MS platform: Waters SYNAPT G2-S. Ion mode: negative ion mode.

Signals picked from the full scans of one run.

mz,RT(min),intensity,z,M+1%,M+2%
180.899,13.59,5.0e2,-,-,-
346.801,13.59,4.7e2,-,-,-
498.783,13.59,3.9e2,-,-,-
227.894,13.59,3.9e2,-,-,-
311.835,13.59,2.9e2,-,-,-
465.788,13.59,2.7e2,-,-,-
221.877,13.59,2.4e2,-,-,-
484.836,13.59,1.9e2,-,-,-
384.826,13.59,1.6e2,-,-,-
153.920,13.59,1.6e2,-,-,-
240.904,13.64,1.2e3,-,-,-
482.810,13.64,1.1e3,-,-,-
218.868,13.64,1.0e3,-,-,-
350.858,13.64,1.0e3,-,-,-
263.865,13.64,8.3e2,-,-,-
233.930,13.64,8.1e2,-,-,-
163.941,13.64,7.8e2,-,-,-
237.907,13.64,5.2e2,-,-,-
418.844,13.64,5.0e2,-,-,-
260.861,13.64,4.8e2,-,-,-
618.784,13.64,4.7e2,-,-,-
231.871,13.64,4.1e2,-,-,-
149.928,13.64,2.9e2,-,-,-
531.754,13.64,2.1e2,-,-,-
247.892,13.64,2.1e2,-,-,-
436.812,13.64,2.0e2,-,-,-
500.785,13.64,1.9e2,-,-,-
424.816,13.72,1.5e3,1,23,-
488.827,13.72,1.2e3,1,23,-
149.908,13.72,1.1e3,-,-,-
317.880,13.72,9.5e2,-,-,-
150.916,13.72,8.3e2,-,-,-
294.830,13.72,7.9e2,-,-,-
206.973,13.72,7.9e2,-,-,-
161.926,13.72,6.3e2,-,-,-
537.767,13.72,5.9e2,-,-,-
605.756,13.72,5.9e2,-,-,-
191.936,13.72,5.8e2,-,-,-
340.834,13.72,5.3e2,-,-,-
556.815,13.72,5.0e2,-,-,-
550.798,13.72,4.7e2,-,-,-
495.737,13.72,4.6e2,-,-,-
407.814,13.72,4.6e2,-,-,-
463.766,13.72,4.6e2,-,-,-
241.903,13.72,4.3e2,-,-,-
245.895,13.72,4.3e2,-,-,-
308.865,13.72,4.1e2,-,-,-
452.811,13.72,3.9e2,-,-,-
258.916,13.72,3.6e2,-,-,-
312.839,13.72,3.2e2,-,-,-
190.873,13.72,2.8e2,-,-,-
563.726,13.72,2.7e2,-,-,-
506.773,13.72,2.6e2,-,-,-
637.724,13.72,2.4e2,-,-,-
776.635,13.72,2.4e2,-,-,-
427.754,13.72,2.4e2,-,-,-
264.873,13.72,1.9e2,-,-,-
673.739,13.72,1.6e2,-,-,-
371.900,13.78,8.9e2,-,-,-
291.883,13.78,8.4e2,-,-,-
117.936,13.78,6.5e2,-,-,-
395.780,13.78,5.5e2,-,-,-
205.934,13.78,3.6e2,-,-,-
456.789,13.78,2.8e2,-,-,-
574.760,13.78,2.8e2,-,-,-
178.978,13.78,2.7e2,-,-,-
375.843,13.78,2.7e2,-,-,-
250.840,13.78,2.6e2,-,-,-
576.753,13.78,2.5e2,-,-,-
728.710,13.78,1.3e2,-,-,-
492.804,13.84,7.8e2,-,-,-
211.908,13.84,6.4e2,-,-,-
278.853,13.84,6.4e2,-,-,-
427.853,13.84,4.5e2,-,-,-
152.923,13.84,3.2e2,-,-,-
272.878,13.84,2.4e2,-,-,-
659.714,13.84,2.0e2,-,-,-
603.760,13.84,1.7e2,-,-,-
644.742,13.84,1.6e2,-,-,-
379.819,13.84,1.3e2,-,-,-
323.855,13.92,6.9e2,-,-,-
496.781,13.92,2.5e2,-,-,-
387.872,13.92,2.0e2,-,-,-
240.910,13.97,4.4e2,-,-,-
624.798,13.97,3.1e2,-,-,-
508.775,13.97,2.1e2,-,-,-
326.803,13.97,1.5e2,-,-,-
346.841,14.05,3.4e2,-,-,-
273.863,14.05,3.2e2,-,-,-
388.802,14.05,2.9e2,-,-,-
354.840,14.05,2.8e2,-,-,-
478.769,14.05,2.8e2,-,-,-
331.844,14.05,2.7e2,-,-,-
401.832,14.05,2.3e2,-,-,-
560.792,14.05,2.1e2,-,-,-
392.845,14.05,2.0e2,-,-,-
491.808,14.05,2.0e2,-,-,-
335.892,14.11,3.0e2,-,-,-
595.804,14.11,2.7e2,-,-,-
318.883,14.11,1.6e2,-,-,-
